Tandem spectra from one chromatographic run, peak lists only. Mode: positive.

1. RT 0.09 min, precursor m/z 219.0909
54.986:6 98.972:100 99.008:3 158.989:21 159.026:36 177.973:2 203.135:4

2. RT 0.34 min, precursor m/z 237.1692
88.109:16 98.971:100 153.061:14 158.988:36 159.026:54 191.100:11 195.112:15 201.079:10 219.046:26 219.079:13

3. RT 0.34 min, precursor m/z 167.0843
115.048:6 128.056:7 139.054:4 141.061:7 150.041:3 151.049:8 152.055:79 163.046:8 164.057:7 165.062:100

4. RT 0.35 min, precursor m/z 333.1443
135.001:59 212.099:16 213.100:16 241.097:43 251.112:23 255.113:68 274.962:27 283.105:70 301.116:100 333.148:94

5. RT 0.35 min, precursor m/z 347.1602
104.989:14 186.998:14 264.918:16 265.048:24 268.995:15 273.126:23 287.068:29 315.131:49 329.160:13 347.163:100

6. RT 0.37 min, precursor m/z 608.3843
133.084:6 177.110:5 292.020:7 507.104:7 510.256:3 526.237:8 526.302:3 590.217:3 591.357:30 608.381:100

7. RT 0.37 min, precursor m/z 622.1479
135.002:6 268.998:6 374.982:6 375.030:9 376.046:6 458.022:6 540.036:11 562.221:7 604.190:7 622.148:100

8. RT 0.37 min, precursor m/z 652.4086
133.087:4 291.037:5 308.026:4 488.207:3 494.288:5 570.186:7 592.139:5 635.377:23 635.407:3 652.409:100

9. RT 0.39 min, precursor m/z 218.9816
98.976:4 136.939:100 158.998:5 159.032:4 218.981:70

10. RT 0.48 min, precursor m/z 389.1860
88.116:4 105.071:28 106.075:20 107.077:6 121.066:4 122.070:4 165.069:7 166.077:6 201.045:17 389.184:100

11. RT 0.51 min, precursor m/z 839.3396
425.135:37 453.167:100 839.336:15

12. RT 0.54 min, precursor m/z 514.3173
83.088:2 100.113:16 119.086:7 135.081:2 281.138:2 415.211:14 454.164:1 512.673:1 514.316:100

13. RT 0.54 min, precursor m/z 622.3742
208.135:13 208.175:10 219.174:100 387.181:26 404.219:7 415.214:13 432.234:14 437.207:10 438.195:8 622.372:87

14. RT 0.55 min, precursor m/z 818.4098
119.086:12 135.081:3 267.123:2 281.139:6 387.181:28 404.207:15 415.212:100 432.239:43 818.410:21

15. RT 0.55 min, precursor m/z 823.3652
409.161:23 437.193:100 823.363:23

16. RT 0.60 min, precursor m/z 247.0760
65.041:16 83.054:7 91.056:100 92.067:6 107.088:21 133.065:34 155.015:96 215.108:9 229.120:13

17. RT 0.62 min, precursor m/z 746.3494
119.086:11 135.080:3 281.137:5 415.211:100 432.237:53 746.352:5

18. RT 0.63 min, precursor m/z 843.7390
119.087:16 415.204:79 416.212:66 428.336:30 429.273:96 432.235:67 437.193:100 453.154:22 453.181:28 455.162:31

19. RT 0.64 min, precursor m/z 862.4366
119.086:12 135.081:3 281.139:6 297.134:14 413.190:3 415.209:100 431.205:21 432.236:54 448.231:18 862.430:25

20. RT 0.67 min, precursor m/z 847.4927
119.086:16 120.089:6 135.081:6 281.138:12 282.142:6 295.118:4 415.210:100 416.214:98 432.237:44 433.241:44

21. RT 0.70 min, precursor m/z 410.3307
195.123:15 215.184:4 247.169:3 261.190:3 321.264:3 339.269:9 357.280:100 375.295:17 393.313:17 410.328:44

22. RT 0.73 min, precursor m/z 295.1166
97.030:7 105.070:15 127.038:4 133.066:100 151.068:7 277.102:19 277.163:5 277.218:36 278.184:10 295.120:59

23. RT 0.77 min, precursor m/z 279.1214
98.976:100 149.025:37 158.997:56 159.033:54 173.051:5 201.047:46 205.090:8 219.022:11 219.054:19 219.090:12

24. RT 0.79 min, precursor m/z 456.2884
59.063:14 88.079:5 88.114:100 133.088:5 327.204:8 375.325:7 385.315:9 403.320:24 421.337:30 439.341:34

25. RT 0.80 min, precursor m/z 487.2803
59.064:14 73.080:1 88.115:4 101.110:3 119.090:1 427.170:1 443.344:1 470.212:1 485.761:2 487.281:100

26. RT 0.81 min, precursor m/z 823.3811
407.178:2 408.185:3 409.173:30 437.193:100 438.196:5 439.197:3 823.376:52

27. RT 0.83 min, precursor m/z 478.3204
119.088:2 165.034:2 353.187:5 405.131:3 433.180:3 434.262:4 437.204:3 461.178:3 461.218:27 478.320:100

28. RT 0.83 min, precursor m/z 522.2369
260.992:6 337.024:12 393.086:38 437.194:4 449.150:100 505.210:7 522.238:16

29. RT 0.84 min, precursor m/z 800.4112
119.087:9 281.139:5 313.119:7 369.182:46 385.208:3 386.210:26 399.194:4 415.211:100 432.239:25 800.408:21

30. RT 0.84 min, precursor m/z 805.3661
391.180:17 421.214:4 437.192:100 805.365:36

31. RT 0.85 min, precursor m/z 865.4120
433.182:4 434.181:3 437.192:36 451.209:100 453.171:6 481.221:2 865.412:33

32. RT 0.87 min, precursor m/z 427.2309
59.063:22 88.109:2 101.108:2 105.072:2 119.088:9 391.310:4 410.157:4 410.317:17 410.334:3 427.235:100

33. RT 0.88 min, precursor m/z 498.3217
100.113:14 102.129:23 372.975:4 425.099:4 425.113:16 438.196:20 463.358:7 481.179:29 481.344:3 498.315:100

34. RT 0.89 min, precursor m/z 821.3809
407.182:97 437.193:100 821.384:43

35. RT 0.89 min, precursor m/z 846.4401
119.086:9 135.081:2 281.139:10 397.205:2 415.212:100 432.237:31 846.436:17

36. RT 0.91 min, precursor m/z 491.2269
57.080:2 59.063:14 119.084:5 317.244:2 413.332:6 429.154:20 432.206:6 449.139:4 473.372:13 491.230:100

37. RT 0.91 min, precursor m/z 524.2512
331.130:13 339.037:4 377.091:5 387.193:7 395.102:28 433.155:7 451.164:100 507.227:7 524.258:18

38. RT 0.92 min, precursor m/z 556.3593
100.114:8 119.085:3 161.132:3 261.109:3 371.226:3 427.125:4 457.263:9 483.178:14 521.415:7 556.362:100

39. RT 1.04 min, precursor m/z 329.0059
98.986:95 174.985:17 174.993:29 176.988:12 250.998:19 251.010:3 252.995:33 329.008:100

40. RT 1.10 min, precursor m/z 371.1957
59.062:100 119.087:4 133.062:4 141.073:3 145.099:10 157.103:13 185.131:14 233.083:9 289.155:55 371.197:78

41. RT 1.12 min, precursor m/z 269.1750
80.975:10 82.983:8 98.985:100 100.988:98 149.019:9 156.050:13 157.053:24 211.116:7 213.115:35 269.178:62

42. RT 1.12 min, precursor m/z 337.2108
59.064:100 131.084:13 133.063:29 157.104:8 159.117:29 187.116:23 201.047:12 277.203:7 279.077:12 337.213:83

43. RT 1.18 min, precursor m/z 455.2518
59.062:64 91.056:1 119.084:9 133.066:2 397.199:5 419.362:4 455.250:100

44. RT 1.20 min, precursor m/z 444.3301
119.087:18 315.180:51 371.157:23 391.317:22 399.209:40 399.249:27 427.203:15 427.225:45 427.301:44 444.329:100

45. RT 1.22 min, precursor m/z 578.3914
104.108:2 184.073:16 451.164:2 502.328:6 520.339:100 578.392:12

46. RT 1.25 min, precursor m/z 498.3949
89.060:5 133.085:10 221.144:3 283.183:3 327.201:45 417.372:5 445.358:4 481.358:4 481.375:15 498.399:100

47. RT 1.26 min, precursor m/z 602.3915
104.109:2 184.073:11 526.328:6 544.339:100 602.394:12

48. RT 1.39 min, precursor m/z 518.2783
86.098:3 88.113:2 146.982:26 257.246:2 313.274:41 459.248:100

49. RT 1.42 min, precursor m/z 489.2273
59.063:24 105.067:4 369.165:3 416.213:9 472.248:9 472.399:8 489.226:100

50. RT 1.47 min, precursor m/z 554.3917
104.108:3 184.074:19 478.328:7 496.340:100 554.393:12

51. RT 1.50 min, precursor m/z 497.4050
86.098:6 104.108:25 105.110:9 125.000:10 184.073:100 185.076:46 314.278:9 420.259:4 479.332:70 495.757:5

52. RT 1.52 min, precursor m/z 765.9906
104.108:3 459.245:23 460.244:3 518.321:100 519.323:4 765.987:16

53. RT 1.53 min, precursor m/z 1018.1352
184.074:3 478.315:1 496.338:7 510.345:1 518.318:1 522.354:3 770.457:1 941.494:1 1013.655:1 1018.127:100

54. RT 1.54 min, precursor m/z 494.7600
184.073:100 435.168:51

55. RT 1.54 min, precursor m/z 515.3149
104.108:9 162.946:2 313.273:3 419.188:3 431.187:6 475.211:2 478.261:3 478.327:15 485.775:6 515.312:100

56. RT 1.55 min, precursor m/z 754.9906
104.108:3 184.074:8 459.246:23 478.329:6 496.338:78 497.346:3 518.321:100 519.323:6 754.990:16

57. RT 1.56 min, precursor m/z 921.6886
426.356:49 496.339:2 921.687:100

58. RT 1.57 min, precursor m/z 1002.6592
459.247:3 478.332:2 496.339:24 518.320:15 991.669:84 992.674:10 1002.651:100

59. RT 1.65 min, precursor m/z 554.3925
104.108:3 184.073:13 478.329:7 496.339:100 554.391:12

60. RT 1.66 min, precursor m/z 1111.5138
459.243:1 496.338:1 497.344:1 518.324:14 519.323:10 544.337:4 545.337:3 616.176:8 1013.603:1 1111.504:100

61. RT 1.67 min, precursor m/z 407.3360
89.064:15 133.091:35 149.025:49 173.130:5 195.130:17 208.032:6 223.068:12 239.154:100 325.166:22 407.332:62

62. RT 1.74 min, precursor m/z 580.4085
104.108:2 184.074:12 504.343:7 522.355:100 580.409:13

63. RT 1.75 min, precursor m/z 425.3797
89.061:19 90.065:5 133.085:31 134.088:14 177.113:9 178.114:7 239.148:100 240.153:81 408.281:5 408.340:96

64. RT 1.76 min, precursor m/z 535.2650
59.064:86 119.082:31 120.085:28 255.148:17 262.117:25 476.226:79 500.120:46 517.392:94 518.252:100 518.273:53

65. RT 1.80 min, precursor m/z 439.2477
107.084:4 133.065:5 135.079:8 207.100:6 263.127:7 305.170:4 319.196:100 320.199:3 379.217:16 439.247:62

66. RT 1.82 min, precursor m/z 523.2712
59.063:3 86.097:4 104.108:19 105.111:5 125.000:6 184.073:100 185.076:26 340.292:5 505.349:55 523.269:15

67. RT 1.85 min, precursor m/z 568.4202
104.108:2 184.074:11 492.346:7 510.357:100

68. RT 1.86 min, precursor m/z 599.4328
59.063:3 219.177:2 319.196:100 470.239:2 512.361:6 599.430:72

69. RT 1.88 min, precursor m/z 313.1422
65.043:8 91.056:70 110.060:2 121.032:8 149.021:100 205.093:32 220.126:37 235.142:16 313.140:35

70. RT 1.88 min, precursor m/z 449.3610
59.064:24 267.999:10 366.224:9 385.353:9 389.354:27 395.328:9 403.348:18 413.327:34 431.346:32 449.358:100

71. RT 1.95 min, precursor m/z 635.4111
119.093:2 184.069:2 532.274:2 532.328:2 548.314:6 548.360:2 548.376:9 573.186:2 575.320:2 635.420:100

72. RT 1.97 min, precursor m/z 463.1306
191.002:6 207.035:67 223.064:58 266.997:25 281.051:100 297.083:27 355.067:23 371.090:6 371.105:8 446.131:7

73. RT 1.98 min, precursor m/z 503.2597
83.051:3 119.085:4 171.118:4 227.049:6 231.081:3 283.107:6 313.119:28 369.178:5 447.193:42 503.256:100

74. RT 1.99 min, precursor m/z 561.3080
59.062:10 281.165:1 561.307:100

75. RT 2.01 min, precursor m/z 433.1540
147.117:5 215.143:4 223.053:8 244.998:6 271.208:6 279.115:8 321.030:13 335.181:9 377.091:25 433.155:100

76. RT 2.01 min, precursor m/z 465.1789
147.019:7 195.041:15 213.054:42 225.052:10 259.013:38 283.055:11 357.065:6 409.125:10 412.319:8 465.182:100

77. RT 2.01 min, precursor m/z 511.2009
104.109:7 105.111:2 124.999:4 184.074:34 185.076:10 258.112:2 328.290:3 455.135:74 493.352:18 511.199:100

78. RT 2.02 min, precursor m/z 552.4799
88.115:5 104.108:3 119.088:4 184.075:16 455.135:100 478.327:7 496.339:52 511.199:78 535.292:21 552.483:23

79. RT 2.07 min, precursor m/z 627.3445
97.074:38 139.121:4 231.169:4 532.293:6 567.242:6 567.313:6 592.466:2 610.254:4 610.277:2 627.337:100

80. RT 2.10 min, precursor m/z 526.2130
184.073:13 185.077:6 186.079:4 223.053:7 279.114:4 335.177:4 397.059:6 453.124:19 509.184:100 526.208:8

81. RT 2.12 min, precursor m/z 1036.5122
119.087:4 397.202:6 411.178:3 506.359:2 531.274:100 548.300:41 1036.507:31

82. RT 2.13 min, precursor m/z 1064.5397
397.190:3 531.277:26 532.345:5 533.339:4 534.344:5 534.398:3 546.353:10 556.264:3 576.327:100 1064.538:16

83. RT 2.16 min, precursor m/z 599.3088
69.046:5 119.085:11 531.277:53 539.274:5 546.348:6 563.369:8 563.499:11 581.437:7 582.242:13 599.304:100

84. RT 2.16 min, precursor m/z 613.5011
279.231:3 280.235:3 296.197:2 392.360:4 436.342:3 553.254:100 553.439:3 560.475:18 578.482:37 596.496:23

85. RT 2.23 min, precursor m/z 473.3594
59.064:9 157.012:2 295.194:44 313.198:4 353.151:5 353.233:9 355.216:9 413.266:38 417.152:3 473.359:100

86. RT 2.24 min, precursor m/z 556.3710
133.084:8 371.224:16 377.086:10 497.298:52 498.297:6 521.437:8 539.360:16 539.429:9 539.466:6 556.368:100

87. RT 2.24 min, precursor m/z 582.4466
104.108:2 184.073:12 506.359:8 524.369:100

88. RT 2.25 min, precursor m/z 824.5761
104.108:2 465.234:17 487.278:18 546.352:58 568.333:8 824.570:100

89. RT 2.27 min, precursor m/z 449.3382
59.063:47 366.204:10 403.352:6 413.328:4 413.350:2 431.325:1 431.350:9 432.207:5 449.337:100

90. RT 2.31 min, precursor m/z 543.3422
104.108:7 162.949:3 323.222:2 459.221:5 503.246:2 504.798:2 506.305:2 506.365:12 513.806:5 543.345:100

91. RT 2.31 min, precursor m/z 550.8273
104.109:8 184.075:22 506.354:23 506.376:17 507.376:7 521.272:18 533.269:6 534.286:8 541.820:6 550.834:100

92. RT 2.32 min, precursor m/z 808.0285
487.277:26 546.353:100 547.363:2 808.037:20

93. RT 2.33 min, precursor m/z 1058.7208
487.282:3 506.364:2 524.372:21 525.377:2 526.381:2 546.355:12 1047.739:74 1048.748:3 1058.723:100

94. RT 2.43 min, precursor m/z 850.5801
465.234:11 487.279:8 546.352:44 568.330:4 667.457:1 791.406:1 791.442:1 791.463:1 850.585:100

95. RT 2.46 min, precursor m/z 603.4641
321.210:99 603.466:100

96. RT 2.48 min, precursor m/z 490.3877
100.114:54 101.065:7 309.218:22 310.173:8 310.211:45 370.241:6 378.099:7 391.279:9 473.168:8 490.386:100

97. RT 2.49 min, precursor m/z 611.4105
184.076:2 280.237:5 524.370:13 540.452:3 553.256:2 558.472:3 575.476:6 576.462:11 594.484:14 611.420:100

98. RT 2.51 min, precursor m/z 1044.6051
195.122:3 391.285:6 391.342:5 408.369:8 581.238:11 637.304:100 654.331:39 1044.607:19

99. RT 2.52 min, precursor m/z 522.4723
88.114:38 104.110:8 184.073:44 258.111:4 378.106:11 404.212:5 504.337:17 504.411:4 505.429:17 522.471:100

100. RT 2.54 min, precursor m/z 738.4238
60.084:1 100.114:1 101.109:2 102.092:1 102.129:28 525.186:1 581.241:5 637.303:16 736.033:1 738.422:100

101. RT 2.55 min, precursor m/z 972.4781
525.180:3 581.242:18 637.304:100 638.311:9 654.332:32 655.331:3 972.480:21

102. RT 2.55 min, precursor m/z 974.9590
581.242:16 637.305:100 638.309:16 639.315:7 640.312:4 654.331:18 655.339:3 659.287:74 660.291:6 974.958:57

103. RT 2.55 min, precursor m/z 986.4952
525.180:3 581.244:17 637.307:100 638.313:8 654.331:22 659.286:5 676.259:3 682.362:99 683.365:5 986.495:22

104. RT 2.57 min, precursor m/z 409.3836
89.061:18 133.086:18 134.090:7 149.023:39 150.027:16 195.123:84 196.126:50 280.162:6 392.289:28 392.344:100

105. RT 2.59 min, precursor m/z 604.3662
74.098:46 119.083:12 263.118:4 263.129:8 531.267:100 531.297:6 569.461:17

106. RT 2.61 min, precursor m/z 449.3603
59.064:45 291.209:5 366.226:7 385.354:5 403.348:4 403.368:4 413.340:11 431.340:6 431.357:35 449.366:100

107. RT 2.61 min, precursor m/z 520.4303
184.073:22 239.163:12 240.165:7 251.200:8 377.095:9 467.394:18 485.397:18 502.339:7 503.234:27 503.410:100

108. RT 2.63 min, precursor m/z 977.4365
637.309:2 659.287:100 660.288:5 977.435:71

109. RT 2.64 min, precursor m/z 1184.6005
119.086:3 397.201:6 411.182:3 531.273:100 548.299:8 637.304:17 654.329:8 1184.598:46

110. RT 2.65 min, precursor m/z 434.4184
88.113:100 211.077:5 307.209:6 311.273:5 333.206:5 393.297:3 416.302:3 417.218:19 417.330:9 434.420:95

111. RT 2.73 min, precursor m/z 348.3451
98.986:14 176.990:11 239.242:15 252.997:15 313.273:57 331.002:25 331.188:12 331.264:24 331.281:32 348.349:100

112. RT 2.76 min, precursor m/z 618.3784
88.077:1 88.114:43 119.084:1 338.236:1 397.202:1 531.272:6 618.377:100

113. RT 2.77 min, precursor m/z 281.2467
81.073:14 127.084:15 138.054:32 151.037:31 159.001:14 198.128:24 222.115:13 239.154:66 245.229:14 281.244:100

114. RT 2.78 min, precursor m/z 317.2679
141.129:13 163.150:19 196.919:44 221.222:16 256.965:56 263.243:13 281.248:100 282.248:32 299.250:28 317.264:53

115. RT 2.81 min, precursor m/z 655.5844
59.064:8 525.178:2 526.181:6 581.242:5 582.244:33 638.308:100

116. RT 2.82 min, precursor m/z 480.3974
88.114:52 89.117:22 149.026:4 223.072:5 281.052:10 427.356:11 445.133:3 445.366:15 463.376:12 480.398:100

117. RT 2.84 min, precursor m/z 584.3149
107.049:3 159.080:23 175.015:5 231.076:6 253.123:4 483.195:14 539.255:88 567.452:2 584.312:100

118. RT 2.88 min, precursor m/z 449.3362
59.064:58 431.374:2 449.340:100

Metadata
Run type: pooled QC
Method: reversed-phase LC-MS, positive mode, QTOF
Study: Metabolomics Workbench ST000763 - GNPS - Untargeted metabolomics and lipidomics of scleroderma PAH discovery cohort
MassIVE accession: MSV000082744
